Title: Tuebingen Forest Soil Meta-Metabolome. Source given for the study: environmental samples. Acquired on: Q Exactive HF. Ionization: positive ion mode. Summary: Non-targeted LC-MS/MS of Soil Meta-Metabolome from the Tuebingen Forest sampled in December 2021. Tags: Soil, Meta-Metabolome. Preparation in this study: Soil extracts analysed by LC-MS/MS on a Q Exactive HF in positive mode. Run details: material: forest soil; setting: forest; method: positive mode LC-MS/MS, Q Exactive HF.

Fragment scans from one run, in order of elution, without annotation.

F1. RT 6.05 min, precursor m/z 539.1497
(74.0969,100%) | (539.1508,31%) | (217.7606,23%) | (137.0597,15%) | (57.0705,10%) |
(59.0499,8%) | (75.1005,6%) | (303.3223,5%) | (97.0644,5%) | (120.0064,4%) |
(527.3945,4%) | (428.1990,3%) | (53.9253,3%) | (82.9801,3%)

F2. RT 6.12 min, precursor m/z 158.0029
(125.0025,100%) | (106.9922,59%) | (55.9350,38%) | (97.0079,27%) | (128.9508,26%) |
(78.9975,21%) | (146.9612,17%) | (135.9452,13%) | (153.9558,10%) | (90.9481,7%) |
(72.9377,7%) | (63.0027,6%) | (148.0184,5%) | (138.0342,4%)

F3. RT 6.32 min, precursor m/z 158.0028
(125.0026,100%) | (106.9922,59%) | (55.9351,39%) | (97.0080,28%) | (128.9508,26%) |
(78.9976,21%) | (146.9613,17%) | (135.9453,13%) | (153.9559,10%) | (72.9377,7%) |
(90.9481,7%) | (63.0028,6%) | (148.0185,5%) | (88.9689,5%)

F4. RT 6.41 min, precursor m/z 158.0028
(125.0025,100%) | (106.9921,58%) | (55.9350,34%) | (97.0079,27%) | (128.9507,25%) |
(78.9975,21%) | (146.9612,15%) | (135.9453,12%) | (153.9558,9%) | (63.0027,6%) |
(90.9480,6%) | (72.9377,5%) | (148.0184,5%) | (88.9688,4%)

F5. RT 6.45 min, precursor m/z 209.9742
(204.9688,100%) | (176.9738,59%) | (205.9271,22%) | (187.9166,20%) | (186.9581,15%) |
(158.9630,12%) | (123.0807,9%) | (153.0910,5%) | (69.0704,3%) | (57.0707,3%) |
(99.0444,3%) | (71.0497,3%) | (95.0856,3%) | (109.1016,2%)

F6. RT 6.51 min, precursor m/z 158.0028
(125.0025,100%) | (106.9922,57%) | (55.9350,34%) | (97.0079,28%) | (128.9508,23%) |
(78.9976,21%) | (146.9612,14%) | (135.9453,12%) | (153.9558,8%) | (90.9481,7%) |
(72.9377,6%) | (63.0027,6%) | (148.0184,6%) | (128.0707,4%)

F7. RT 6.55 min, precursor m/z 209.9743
(204.9688,100%) | (176.9737,61%) | (187.9165,20%) | (205.9272,19%) | (186.9580,14%) |
(158.9633,12%) | (123.0806,7%) | (153.0907,7%) | (95.0856,3%) | (71.0496,3%) |
(107.0857,3%) | (155.0851,2%) | (140.9526,2%) | (81.0702,2%)

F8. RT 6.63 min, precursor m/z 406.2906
(74.0970,100%) | (177.0869,44%) | (57.0706,12%) | (131.0811,12%) | (62.0607,10%) |
(221.0757,7%) | (75.1001,4%) | (178.0898,3%) | (342.8927,3%) | (163.1102,2%) |
(109.1011,2%) | (107.0852,2%) | (81.0702,2%) | (147.0805,2%)

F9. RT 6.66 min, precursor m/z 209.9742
(204.9687,100%) | (176.9738,60%) | (205.9271,21%) | (187.9166,19%) | (186.9577,15%) |
(158.9633,11%) | (123.0808,8%) | (153.0909,7%) | (107.0854,3%) | (95.0855,3%) |
(69.0704,3%) | (205.9727,2%) | (71.0497,2%) | (140.9527,2%)

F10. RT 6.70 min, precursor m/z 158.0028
(125.0026,100%) | (106.9922,56%) | (55.9351,33%) | (97.0080,26%) | (128.9509,23%) |
(78.9976,20%) | (146.9613,14%) | (135.9454,11%) | (153.9559,9%) | (90.9481,7%) |
(63.0028,7%) | (72.9377,6%) | (148.0184,6%) | (138.0341,5%)

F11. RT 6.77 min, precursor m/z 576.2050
(74.0970,100%) | (57.0706,16%) | (303.3289,7%) | (75.1003,5%) | (57.0677,4%) |
(165.0882,4%) | (327.7732,4%) | (122.1162,4%) | (268.2415,3%) | (158.8853,3%)

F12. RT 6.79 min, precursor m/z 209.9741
(204.9688,100%) | (176.9739,66%) | (205.9273,23%) | (187.9166,20%) | (186.9575,14%) |
(158.9632,14%) | (123.0808,8%) | (153.0904,7%) | (57.0704,4%) | (107.0856,3%) |
(95.0855,3%) | (81.0703,3%) | (155.1064,3%) | (71.0496,3%)

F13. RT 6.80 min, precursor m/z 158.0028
(125.0026,100%) | (106.9922,57%) | (55.9351,33%) | (97.0079,27%) | (128.9508,23%) |
(78.9976,21%) | (146.9612,14%) | (135.9453,12%) | (153.9558,8%) | (63.0028,6%) |
(90.9481,6%) | (72.9377,6%) | (148.0184,5%) | (138.0342,5%)

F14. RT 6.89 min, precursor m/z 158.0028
(125.0025,100%) | (106.9922,57%) | (55.9350,31%) | (97.0079,27%) | (128.9508,22%) |
(78.9975,20%) | (146.9612,13%) | (135.9453,11%) | (153.9557,8%) | (63.0027,6%) |
(90.9481,6%) | (72.9377,6%) | (148.0184,6%) | (138.0340,5%)

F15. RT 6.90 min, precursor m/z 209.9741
(204.9688,100%) | (176.9738,59%) | (205.9272,18%) | (187.9167,17%) | (186.9580,13%) |
(158.9632,12%) | (123.0808,8%) | (153.0907,5%) | (57.0705,4%) | (95.0859,4%) |
(69.0704,3%) | (81.0703,3%) | (107.0857,3%) | (71.0497,3%)

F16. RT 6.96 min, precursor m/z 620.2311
(74.0969,100%) | (57.0705,13%) | (364.3629,3%) | (334.3522,3%) | (606.4384,3%) |
(442.8749,3%) | (478.2955,3%)

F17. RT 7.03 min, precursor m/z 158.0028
(125.0025,100%) | (106.9922,59%) | (55.9350,33%) | (97.0079,29%) | (128.9507,23%) |
(78.9975,22%) | (146.9612,14%) | (135.9453,10%) | (153.9558,8%) | (63.0027,6%) |
(72.9377,6%) | (90.9481,6%) | (148.0184,6%) | (138.0341,5%)

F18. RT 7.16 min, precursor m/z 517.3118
(74.0970,100%) | (327.9242,30%) | (57.0706,12%) | (231.9433,11%) | (233.9386,11%) |
(403.9002,11%) | (307.9185,10%) | (421.9103,9%) | (325.9284,8%) | (350.9402,7%) |
(222.9687,6%) | (312.1789,5%) | (299.0607,5%) | (229.9464,5%)

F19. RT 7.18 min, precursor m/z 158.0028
(125.0026,100%) | (106.9922,56%) | (55.9351,29%) | (97.0080,28%) | (78.9976,21%) |
(128.9508,20%) | (146.9613,14%) | (135.9453,10%) | (153.9559,8%) | (63.0028,7%) |
(90.9481,6%) | (128.0708,6%) | (148.0183,6%) | (72.9377,5%)

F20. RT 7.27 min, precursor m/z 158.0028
(125.0026,100%) | (106.9922,55%) | (55.9350,28%) | (97.0079,27%) | (128.9508,21%) |
(78.9976,20%) | (146.9612,13%) | (135.9453,10%) | (153.9558,8%) | (63.0028,6%) |
(148.0184,6%) | (90.9481,5%) | (72.9377,5%) | (128.0707,5%)

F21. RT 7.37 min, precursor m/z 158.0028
(125.0025,100%) | (106.9922,55%) | (55.9351,28%) | (97.0079,27%) | (78.9975,21%) |
(128.9508,19%) | (146.9613,12%) | (135.9453,10%) | (153.9559,8%) | (63.0028,6%) |
(148.0184,6%) | (90.9481,5%) | (138.0341,5%) | (72.9377,5%)

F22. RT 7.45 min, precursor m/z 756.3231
(141.0157,100%) | (74.0970,50%) | (299.0623,21%) | (167.0553,14%) | (91.0577,13%) |
(359.0284,12%) | (73.0472,9%) | (225.0416,7%) | (303.3464,6%) | (239.0957,5%) |
(344.9774,4%) | (149.0448,4%) | (142.0190,4%) | (113.0207,4%)

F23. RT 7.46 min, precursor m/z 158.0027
(125.0025,100%) | (106.9922,57%) | (55.9350,27%) | (97.0079,26%) | (78.9975,21%) |
(128.9507,19%) | (146.9612,12%) | (135.9453,9%) | (153.9558,8%) | (148.0183,6%) |
(63.0027,6%) | (90.9480,5%) | (72.9377,5%) | (128.0708,4%)

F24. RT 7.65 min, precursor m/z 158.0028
(125.0026,100%) | (106.9922,58%) | (55.9351,29%) | (97.0080,27%) | (78.9976,21%) |
(128.9508,19%) | (146.9612,12%) | (135.9453,9%) | (153.9559,7%) | (63.0027,6%) |
(148.0184,6%) | (90.9481,5%) | (138.0341,5%) | (72.9377,5%)

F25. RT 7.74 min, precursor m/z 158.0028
(125.0026,100%) | (106.9922,56%) | (97.0080,27%) | (55.9351,25%) | (78.9976,20%) |
(128.9508,18%) | (146.9613,11%) | (135.9453,9%) | (153.9558,7%) | (63.0028,6%) |
(148.0184,6%) | (138.0341,5%) | (90.9481,5%) | (72.9377,4%)

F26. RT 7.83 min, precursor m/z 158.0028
(125.0026,100%) | (106.9922,58%) | (97.0079,27%) | (55.9351,26%) | (78.9976,20%) |
(128.9508,18%) | (146.9612,12%) | (135.9453,8%) | (153.9559,6%) | (63.0028,6%) |
(148.0184,6%) | (90.9481,5%) | (128.0707,4%) | (72.9377,4%)

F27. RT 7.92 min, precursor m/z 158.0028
(125.0025,100%) | (106.9921,59%) | (97.0079,27%) | (55.9350,25%) | (78.9975,22%) |
(128.9507,18%) | (146.9611,11%) | (135.9452,9%) | (153.9557,7%) | (63.0027,7%) |
(148.0183,6%) | (128.0706,5%) | (90.9480,5%) | (72.9377,5%)

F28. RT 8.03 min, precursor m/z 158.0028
(125.0025,100%) | (106.9922,59%) | (97.0079,27%) | (55.9350,25%) | (78.9975,20%) |
(128.9508,17%) | (146.9612,12%) | (135.9453,8%) | (153.9558,7%) | (148.0184,7%) |
(63.0028,6%) | (90.9481,5%) | (138.0340,5%) | (72.9377,4%)

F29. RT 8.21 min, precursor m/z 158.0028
(125.0025,100%) | (106.9922,55%) | (97.0079,27%) | (55.9350,24%) | (78.9975,21%) |
(128.9508,17%) | (146.9612,10%) | (135.9453,8%) | (148.0184,7%) | (153.9557,6%) |
(63.0027,6%) | (138.0341,5%) | (90.9481,5%) | (72.9377,4%)

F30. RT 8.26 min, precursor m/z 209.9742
(204.9687,100%) | (176.9738,64%) | (187.9160,15%) | (186.9582,15%) | (205.9270,14%) |
(158.9631,12%) | (123.0806,10%) | (153.0907,9%) | (69.0703,4%) | (71.0498,4%) |
(151.0384,4%) | (141.0656,3%) | (95.0857,3%) | (192.1010,3%)

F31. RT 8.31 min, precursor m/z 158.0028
(125.0025,100%) | (106.9922,58%) | (97.0079,28%) | (55.9350,23%) | (78.9975,21%) |
(128.9507,16%) | (146.9612,10%) | (135.9453,8%) | (63.0027,7%) | (148.0184,6%) |
(153.9558,6%) | (128.0706,4%) | (90.9481,4%) | (138.0341,4%)

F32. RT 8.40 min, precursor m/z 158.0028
(125.0025,100%) | (106.9922,57%) | (97.0079,27%) | (55.9350,23%) | (78.9975,21%) |
(128.9508,15%) | (146.9613,10%) | (135.9452,8%) | (63.0027,7%) | (153.9558,6%) |
(148.0184,6%) | (90.9482,5%) | (72.9377,4%) | (138.0341,4%)

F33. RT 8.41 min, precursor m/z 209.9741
(204.9687,100%) | (176.9737,65%) | (205.9272,16%) | (187.9170,15%) | (186.9571,14%) |
(158.9633,13%) | (123.0809,11%) | (153.0906,10%) | (69.0702,4%) | (71.0497,4%) |
(199.9896,4%) | (95.0860,3%) | (192.1010,3%) | (155.0850,3%)

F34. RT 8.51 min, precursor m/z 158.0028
(125.0026,100%) | (106.9922,56%) | (97.0079,28%) | (55.9351,23%) | (78.9975,20%) |
(128.9508,15%) | (146.9612,9%) | (135.9453,7%) | (148.0184,7%) | (63.0028,6%) |
(153.9558,6%) | (138.0341,4%) | (128.0707,4%) | (130.0080,4%)

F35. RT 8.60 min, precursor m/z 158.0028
(125.0025,100%) | (106.9922,59%) | (97.0079,27%) | (78.9975,21%) | (55.9351,20%) |
(128.9508,14%) | (146.9613,9%) | (135.9452,7%) | (63.0028,6%) | (148.0184,6%) |
(153.9558,5%) | (138.0341,5%) | (90.9481,5%) | (128.0707,4%)

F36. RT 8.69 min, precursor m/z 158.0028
(125.0025,100%) | (106.9921,57%) | (97.0079,27%) | (78.9975,21%) | (55.9350,17%) |
(128.9507,13%) | (146.9612,8%) | (148.0183,7%) | (63.0027,6%) | (135.9452,6%) |
(153.9558,4%) | (138.0340,4%) | (128.0704,4%) | (90.9481,4%)

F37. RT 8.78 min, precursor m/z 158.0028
(125.0025,100%) | (106.9922,58%) | (97.0079,27%) | (78.9975,20%) | (55.9350,15%) |
(128.9508,12%) | (146.9612,7%) | (148.0183,7%) | (63.0027,6%) | (135.9453,5%) |
(128.0707,4%) | (138.0341,4%) | (153.9558,4%) | (130.0079,4%)

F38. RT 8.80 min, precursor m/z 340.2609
(74.0970,100%) | (98.9845,44%) | (57.0705,13%) | (75.1003,5%) | (155.0466,4%) |
(137.0593,2%) | (211.1087,1%)

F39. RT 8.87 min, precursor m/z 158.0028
(125.0026,100%) | (106.9922,56%) | (97.0079,26%) | (78.9976,20%) | (55.9351,14%) |
(128.9508,9%) | (148.0184,7%) | (146.9612,6%) | (63.0027,6%) | (135.9453,4%) |
(128.0706,4%) | (130.0080,4%) | (138.0343,3%) | (153.9560,3%)

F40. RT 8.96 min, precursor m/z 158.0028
(125.0025,100%) | (106.9922,58%) | (97.0079,27%) | (78.9975,21%) | (55.9350,12%) |
(128.9507,8%) | (148.0183,7%) | (63.0027,7%) | (146.9614,5%) | (128.0706,5%) |
(135.9452,4%) | (138.0341,4%) | (130.0078,4%) | (153.9561,3%)

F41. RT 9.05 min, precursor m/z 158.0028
(125.0026,100%) | (106.9922,56%) | (97.0079,28%) | (78.9976,21%) | (55.9351,9%) |
(148.0184,8%) | (63.0027,7%) | (128.9508,6%) | (128.0706,4%) | (146.9614,4%) |
(130.0081,4%) | (138.0341,4%) | (135.9454,3%) | (153.9560,3%)

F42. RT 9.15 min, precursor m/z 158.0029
(125.0025,100%) | (106.9922,56%) | (97.0079,27%) | (78.9975,20%) | (148.0183,8%) |
(55.9350,7%) | (63.0027,6%) | (128.9508,6%) | (128.0708,5%) | (130.0079,4%) |
(146.9613,4%) | (138.0340,3%) | (135.9454,3%) | (120.0238,2%)

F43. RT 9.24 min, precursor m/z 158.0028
(125.0026,100%) | (106.9922,58%) | (97.0080,29%) | (78.9976,20%) | (148.0184,8%) |
(55.9351,7%) | (63.0028,7%) | (128.0706,5%) | (128.9508,5%) | (138.0341,4%) |
(130.0080,4%) | (146.9614,3%) | (120.0238,2%) | (135.9452,2%)

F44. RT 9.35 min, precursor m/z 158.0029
(125.0026,100%) | (106.9922,55%) | (97.0079,27%) | (78.9976,20%) | (148.0185,8%) |
(63.0027,6%) | (55.9350,6%) | (128.0706,5%) | (130.0079,4%) | (128.9509,4%) |
(90.9771,3%) | (146.9610,2%) | (138.0340,2%) | (158.0032,2%)

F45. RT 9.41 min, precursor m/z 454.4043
(74.0970,100%) | (454.4014,86%) | (412.3935,49%) | (395.3672,49%) | (159.1167,46%) |
(81.0704,46%) | (57.0706,39%) | (95.0860,39%) | (109.1015,30%) | (145.1007,30%) |
(69.0704,30%) | (173.1329,27%) | (121.1015,27%) | (133.1013,26%)

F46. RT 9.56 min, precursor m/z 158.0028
(125.0025,100%) | (106.9922,57%) | (97.0079,27%) | (78.9975,21%) | (148.0184,9%) |
(63.0027,6%) | (128.0706,5%) | (130.0079,5%) | (90.9771,5%) | (55.9350,4%) |
(72.0813,3%) | (128.9508,3%) | (146.9611,2%) | (120.0238,2%)

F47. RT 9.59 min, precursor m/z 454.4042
(454.4013,100%) | (74.0970,92%) | (412.3934,82%) | (395.3669,80%) | (95.0859,62%) |
(159.1166,61%) | (81.0704,61%) | (57.0705,40%) | (69.0705,37%) | (121.1014,35%) |
(96.0811,35%) | (109.1015,33%) | (145.1010,32%) | (107.0858,32%)

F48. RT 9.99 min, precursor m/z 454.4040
(454.4005,100%) | (74.0970,82%) | (81.0703,53%) | (395.3671,51%) | (412.3927,51%) |
(159.1166,47%) | (95.0859,43%) | (57.0706,41%) | (145.1011,37%) | (121.1013,34%) |
(147.1166,34%) | (69.0704,32%) | (107.0859,31%) | (109.1017,31%)

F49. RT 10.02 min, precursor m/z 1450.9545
(1450.9548,100%) | (1001.7755,7%) | (987.7620,6%) | (1293.8840,6%) | (1279.8663,5%) |
(628.5356,5%) | (217.1727,5%) | (1420.9417,5%) | (1294.8761,4%) | (161.2115,4%) |
(1002.7768,4%) | (1074.7937,4%) | (1432.9534,4%) | (1088.8058,4%)

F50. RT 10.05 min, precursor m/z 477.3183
(74.0970,100%) | (477.3183,32%) | (57.0706,14%) | (321.2033,5%) | (109.1016,5%) |
(95.0859,4%) | (60.0450,4%) | (75.1004,4%) | (69.0705,4%) | (81.0703,3%) |
(123.1170,3%) | (121.1013,3%) | (89.0601,3%) | (85.1018,3%)

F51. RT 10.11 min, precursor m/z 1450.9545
(1450.9550,100%) | (987.7583,8%) | (1279.8682,7%) | (988.7612,6%) | (1074.7898,6%) |
(1280.8678,6%) | (614.5240,5%) | (727.6080,5%) | (1001.7779,5%) | (161.2118,5%) |
(1293.8788,4%) | (628.5390,4%) | (1420.9565,4%) | (1075.7964,4%)

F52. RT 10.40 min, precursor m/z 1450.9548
(1450.9556,100%) | (987.7604,12%) | (1279.8644,11%) | (1074.7915,8%) | (1280.8687,8%) |
(614.5232,8%) | (988.7612,7%) | (727.6069,5%) | (1075.7949,5%) | (161.2117,5%) |
(1420.9415,4%) | (1421.9518,3%) | (718.3417,3%) | (615.5260,3%)

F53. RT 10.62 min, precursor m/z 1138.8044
(1024.8115,100%) | (1025.8137,76%) | (1026.8170,21%) | (755.6378,15%) | (756.6420,9%) |
(504.3513,7%) | (826.6724,6%) | (113.8642,5%) | (1027.8232,4%) | (827.6786,4%) |
(1138.7996,4%) | (100.1124,4%) | (113.9757,3%) | (669.5652,3%)

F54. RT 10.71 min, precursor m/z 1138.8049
(1024.8121,100%) | (1025.8145,74%) | (1026.8177,21%) | (755.6383,17%) | (756.6392,8%) |
(826.6740,8%) | (504.3517,7%) | (827.6787,5%) | (1027.8198,4%) | (100.1124,4%) |
(113.8642,4%) | (1138.8090,4%) | (669.5650,3%) | (387.2367,3%)

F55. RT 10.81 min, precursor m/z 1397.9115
(1397.9130,100%) | (561.2639,15%) | (1191.8376,12%) | (1192.8394,8%) | (1209.8337,5%) |
(562.2690,4%) | (462.1949,4%) | (930.7198,4%) | (1210.8555,3%) | (1165.8187,3%) |
(100.1124,3%) | (813.6802,3%) | (1337.8882,3%) | (1193.8468,2%)

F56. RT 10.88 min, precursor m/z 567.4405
(301.1429,100%) | (567.4400,53%) | (302.1463,21%) | (74.0970,7%) | (89.0601,3%) |
(303.1488,2%) | (133.0860,2%) | (63.0469,2%) | (57.0705,1%) | (191.1792,1%) |
(315.1593,1%)

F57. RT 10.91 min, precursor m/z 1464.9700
(1464.9707,100%) | (1001.7745,14%) | (1293.8815,13%) | (1088.8060,10%) | (1294.8822,9%) |
(628.5378,9%) | (1002.7770,8%) | (1089.8090,6%) | (741.6217,6%) | (1434.9589,4%) |
(162.8802,4%) | (718.3400,4%) | (831.4265,4%) | (1295.8815,4%)

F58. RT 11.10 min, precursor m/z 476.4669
(74.0970,100%) | (57.0706,12%) | (75.1000,4%) | (89.0598,3%) | (95.0855,3%) |
(71.0859,2%) | (303.3412,2%) | (83.0858,2%) | (109.1009,2%) | (81.0701,2%) |
(69.0702,2%) | (107.0857,1%) | (433.8139,1%) | (113.8872,1%)

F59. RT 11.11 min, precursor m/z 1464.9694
(1464.9713,100%) | (1001.7759,12%) | (1293.8815,11%) | (1088.8051,9%) | (628.5386,8%) |
(1294.8834,8%) | (1002.7760,7%) | (1089.8097,6%) | (741.6214,5%) | (1434.9608,4%) |
(162.8804,4%) | (718.3432,4%) | (1435.9596,3%) | (831.4247,3%)

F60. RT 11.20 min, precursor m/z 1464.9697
(1464.9702,100%) | (1015.7925,7%) | (1001.7739,7%) | (1307.8975,6%) | (1293.8820,5%) |
(642.5541,5%) | (1294.8890,5%) | (1102.8173,5%) | (628.5333,4%) | (162.8802,4%) |
(1088.8009,4%) | (1308.8923,4%) | (1002.7835,4%) | (755.6435,4%)

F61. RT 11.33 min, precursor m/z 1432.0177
(1388.9938,100%) | (1432.0205,44%) | (1389.9957,38%) | (742.6268,32%) | (1059.7982,30%) |
(741.6238,25%) | (1215.8912,19%) | (584.3420,18%) | (843.6696,14%) | (1387.9805,14%) |
(1259.9161,13%) | (1390.9983,13%) | (1058.7921,13%) | (1103.8196,12%)

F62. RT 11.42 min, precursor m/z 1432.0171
(1432.0173,100%) | (1387.9899,26%) | (1388.9954,21%) | (741.6216,14%) | (1058.7966,11%) |
(1390.0000,8%) | (584.3416,8%) | (1059.7988,7%) | (1214.8849,6%) | (842.6683,6%) |
(742.6255,5%) | (641.3621,5%) | (159.1075,4%) | (1102.8228,4%)

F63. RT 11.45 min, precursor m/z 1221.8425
(1221.8422,100%) | (385.1940,10%) | (1015.7668,10%) | (355.0693,9%) | (1016.7684,8%) |
(285.0094,8%) | (299.0620,8%) | (359.0274,7%) | (91.0581,5%) | (930.7105,5%) |
(1161.8174,5%) | (813.6780,5%) | (1034.7766,4%) | (167.0554,4%)

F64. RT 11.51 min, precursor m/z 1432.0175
(1432.0184,100%) | (1387.9908,26%) | (1388.9941,22%) | (741.6221,15%) | (1058.7955,11%) |
(1389.9968,10%) | (584.3408,9%) | (1059.8040,7%) | (742.6262,7%) | (1214.8815,6%) |
(842.6724,5%) | (641.3638,5%) | (159.1077,5%) | (1258.9113,4%)

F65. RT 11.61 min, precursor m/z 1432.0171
(1432.0179,100%) | (1387.9902,28%) | (1388.9929,21%) | (741.6207,15%) | (1058.7980,11%) |
(1389.9965,9%) | (584.3417,8%) | (1059.7993,7%) | (1214.8834,7%) | (742.6252,6%) |
(842.6691,6%) | (159.1076,5%) | (1102.8226,4%) | (478.2610,4%)

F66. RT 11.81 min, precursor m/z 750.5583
(74.0970,100%) | (57.0705,16%) | (330.2787,11%) | (75.1002,4%) | (537.3148,4%) |
(95.0860,4%) | (71.0861,4%) | (191.1797,3%) | (109.1015,3%) | (69.0706,3%) |
(81.0705,2%) | (173.1324,2%) | (467.2333,2%) | (121.1012,2%)

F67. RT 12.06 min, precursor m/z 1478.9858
(1478.9890,100%) | (1015.7946,13%) | (1307.8914,12%) | (1102.8247,10%) | (642.5540,8%) |
(1308.8986,8%) | (1016.7883,8%) | (755.6386,6%) | (1103.8359,6%) | (1448.9946,5%) |
(718.3380,4%) | (1309.8945,4%) | (1460.9758,3%) | (831.4280,3%)

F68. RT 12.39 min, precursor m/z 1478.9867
(1478.9894,100%) | (1321.9142,11%) | (1029.8055,11%) | (1030.8138,8%) | (1116.8395,8%) |
(1322.9199,8%) | (656.5700,7%) | (216.9049,6%) | (769.6539,6%) | (1117.8483,4%) |
(1449.9681,4%) | (704.3216,3%) | (1448.9790,3%) | (817.4109,3%)

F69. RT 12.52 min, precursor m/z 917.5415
(74.0970,100%) | (537.2491,26%) | (503.2437,22%) | (917.5356,19%) | (565.2445,12%) |
(538.2528,10%) | (504.2468,9%) | (813.5308,6%) | (465.2282,5%) | (830.5321,5%) |
(899.5342,5%) | (501.2277,5%) | (566.2488,5%) | (900.5317,4%)

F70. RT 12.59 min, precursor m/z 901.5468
(823.5150,100%) | (851.5093,84%) | (883.5358,81%) | (824.5182,68%) | (901.5432,65%) |
(852.5131,58%) | (884.5389,57%) | (485.2337,36%) | (503.2442,33%) | (74.0970,22%) |
(473.2331,20%) | (825.5208,19%) | (853.5153,17%) | (513.2286,17%)

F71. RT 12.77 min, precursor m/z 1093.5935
(90.9770,100%) | (158.9640,51%) | (226.9513,16%) | (889.6310,13%) | (890.6342,9%) |
(613.4221,4%) | (891.6384,3%) | (95.0859,2%) | (81.0704,2%) | (614.4279,2%) |
(105.0701,2%) | (191.1791,2%) | (109.1016,2%) | (121.1010,2%)

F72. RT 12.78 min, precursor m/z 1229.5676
(90.9771,100%) | (158.9640,72%) | (226.9512,64%) | (100.1124,9%) | (889.6293,8%) |
(890.6329,5%) | (227.9559,3%) | (86.0969,2%) | (613.4235,2%) | (95.0858,2%) |
(107.0857,2%) | (133.1017,2%) | (93.0704,2%) | (159.9681,2%)

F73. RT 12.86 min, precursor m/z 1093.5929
(90.9771,100%) | (158.9640,50%) | (226.9513,16%) | (889.6313,14%) | (890.6334,8%) |
(613.4225,4%) | (95.0857,3%) | (81.0704,3%) | (191.1796,2%) | (173.1328,2%) |
(93.0705,2%) | (614.4283,2%) | (891.6240,2%) | (109.1016,2%)

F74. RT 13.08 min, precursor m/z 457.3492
(457.3525,100%) | (74.0970,11%) | (216.8956,10%) | (216.9223,9%) | (303.3311,6%) |
(129.9878,4%) | (184.8891,4%) | (133.1028,3%) | (90.9769,3%) | (336.9102,2%) |
(70.0330,2%) | (345.6909,2%)

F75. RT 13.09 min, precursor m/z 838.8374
(226.9513,100%) | (158.9640,58%) | (90.9771,48%) | (74.0970,38%) | (362.9260,17%) |
(430.9126,7%) | (191.1795,5%) | (294.9380,5%) | (95.0860,5%) | (227.9559,4%) |
(109.1013,4%) | (81.0705,4%) | (121.1010,4%) | (107.0856,3%)

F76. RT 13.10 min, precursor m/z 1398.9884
(495.2655,100%) | (439.2027,60%) | (551.3285,47%) | (607.3898,46%) | (663.4519,34%) |
(383.1397,34%) | (496.2688,30%) | (552.3320,18%) | (608.3934,18%) | (664.4573,16%) |
(440.2069,16%) | (226.9515,15%) | (327.0776,11%) | (384.1436,5%)

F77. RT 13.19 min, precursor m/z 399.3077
(129.9876,100%) | (399.3088,77%) | (90.9771,43%) | (62.9823,21%) | (74.0971,15%) |
(197.9741,12%) | (158.9640,11%) | (85.9980,7%) | (73.0293,4%) | (303.3236,3%) |
(148.0476,2%) | (79.9380,2%) | (119.0196,2%)

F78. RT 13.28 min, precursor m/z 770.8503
(226.9511,100%) | (90.9770,63%) | (158.9639,63%) | (74.0970,37%) | (57.0705,10%) |
(362.9253,10%) | (191.1789,7%) | (219.1741,5%) | (95.0858,5%) | (109.1012,4%) |
(294.9380,4%) | (227.9543,4%) | (69.0706,4%) | (706.6292,4%)

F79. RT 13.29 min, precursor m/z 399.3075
(129.9875,100%) | (399.3082,84%) | (90.9770,46%) | (62.9824,22%) | (74.0970,17%) |
(197.9747,12%) | (158.9642,11%) | (303.3305,8%) | (85.9981,7%) | (73.0288,4%) |
(265.9634,4%) | (198.9569,3%) | (89.9518,3%) | (234.1406,3%)

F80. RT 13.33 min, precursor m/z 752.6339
(330.2787,100%) | (74.0970,29%) | (331.2821,25%) | (752.6405,14%) | (57.0705,9%) |
(59.0499,7%) | (71.0862,5%) | (95.0860,4%) | (191.1789,3%) | (85.1017,3%) |
(332.2845,3%) | (109.1014,3%) | (69.0706,3%) | (81.0704,3%)

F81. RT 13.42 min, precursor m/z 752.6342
(330.2787,100%) | (74.0970,27%) | (331.2820,25%) | (752.6400,14%) | (57.0705,8%) |
(59.0498,5%) | (95.0860,4%) | (71.0862,3%) | (332.2860,3%) | (191.1794,3%) |
(81.0705,3%) | (121.1013,3%) | (109.1012,3%) | (173.1324,3%)

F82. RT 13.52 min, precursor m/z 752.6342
(330.2788,100%) | (331.2822,27%) | (74.0970,26%) | (752.6339,17%) | (57.0705,7%) |
(95.0857,4%) | (81.0704,4%) | (191.1794,3%) | (59.0499,3%) | (109.1018,3%) |
(71.0860,3%) | (332.2852,3%) | (135.1167,2%) | (173.1326,2%)

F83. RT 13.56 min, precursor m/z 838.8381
(226.9512,100%) | (158.9640,54%) | (90.9771,52%) | (362.9259,16%) | (294.9387,5%) |
(227.9547,5%) | (430.9132,5%) | (74.0970,4%) | (228.9557,2%) | (159.9673,1%) |
(363.9297,1%) | (95.0859,1%)

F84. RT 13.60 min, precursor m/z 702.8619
(90.9770,100%) | (226.9512,95%) | (158.9640,60%) | (80.9483,9%) | (303.3349,8%) |
(216.9226,4%) | (220.9346,4%) | (227.9553,4%) | (362.9238,3%) | (288.9210,3%) |
(591.7346,2%) | (152.8171,2%)

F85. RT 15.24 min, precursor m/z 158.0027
(125.0026,100%) | (106.9922,59%) | (97.0080,28%) | (78.9976,22%) | (55.9351,15%) |
(128.9509,10%) | (63.0028,7%) | (146.9612,7%) | (135.9453,5%) | (72.9377,4%) |
(153.9559,4%) | (128.0707,4%) | (133.0648,3%) | (90.9481,3%)

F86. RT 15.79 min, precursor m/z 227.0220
(69.0704,100%) | (57.0706,92%) | (83.0860,75%) | (71.0860,67%) | (95.0859,59%) |
(72.0449,58%) | (135.1167,51%) | (119.0857,50%) | (55.0550,48%) | (109.1017,45%) |
(185.1331,44%) | (86.0968,44%) | (57.0341,41%) | (97.1020,40%)

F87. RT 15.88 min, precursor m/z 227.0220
(69.0703,100%) | (57.0704,95%) | (55.0548,92%) | (83.0860,66%) | (95.0856,61%) |
(185.1315,59%) | (143.0853,58%) | (159.1174,58%) | (105.0700,56%) | (173.1323,52%) |
(171.1164,50%) | (71.0860,49%) | (107.0860,44%) | (97.1016,40%)
